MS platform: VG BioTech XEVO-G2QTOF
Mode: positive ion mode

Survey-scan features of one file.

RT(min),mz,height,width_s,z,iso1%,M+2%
0.09,97.966,4.0e1,2,-,-,-
0.16,97.969,8.3e1,4,-,-,-
0.42,97.967,7.6e1,2,-,-,-
0.47,97.971,3.4e1,3,-,-,-
0.57,96.960,3.5e1,3,-,-,-
1.01,142.122,6.6e2,3,-,-,-
1.36,82.027,1.6e2,3,-,-,-
1.78,91.055,1.2e2,6,-,-,-
1.78,93.069,9.4e1,5,-,-,-
1.83,121.065,1.5e3,6,1,8,-
1.92,142.120,1.9e2,6,-,-,-
1.92,82.064,1.5e2,3,-,-,-
1.93,140.108,3.0e2,5,-,-,-
1.93,200.165,3.0e2,5,-,-,-
2.05,151.076,1.4e3,3,-,-,-
2.05,91.055,1.9e2,3,-,-,-
2.68,135.042,1.7e2,2,-,-,-
2.68,355.106,9.5e1,4,-,-,-
2.70,145.030,2.8e2,3,-,-,-
2.70,163.038,2.4e3,4,-,-,-
2.70,145.027,2.5e2,3,-,-,-
2.71,89.038,3.8e1,4,-,-,-
2.72,164.038,1.6e2,3,-,-,-
2.94,467.110,1.9e2,2,-,-,-
3.08,117.032,2.8e2,3,-,-,-
3.10,145.028,2.8e2,3,-,-,-
3.19,636.256,9.2e2,3,-,-,-
3.19,655.272,2.8e2,3,-,-,-
3.20,654.258,8.8e2,3,1,23,-
3.31,181.048,1.8e2,8,-,-,-
3.34,438.196,3.2e2,8,-,-,-
3.38,185.078,2.4e2,5,-,-,-
3.38,263.139,1.0e2,9,-,-,-
3.39,173.099,1.4e2,5,-,-,-
3.90,303.050,4.2e3,5,1,15,-
3.90,229.046,2.9e2,3,-,-,-
3.90,137.024,1.9e2,3,-,-,-
3.90,165.017,9.7e1,5,-,-,-
3.91,153.015,2.2e2,5,-,-,-
4.08,287.055,3.8e3,2,-,-,-
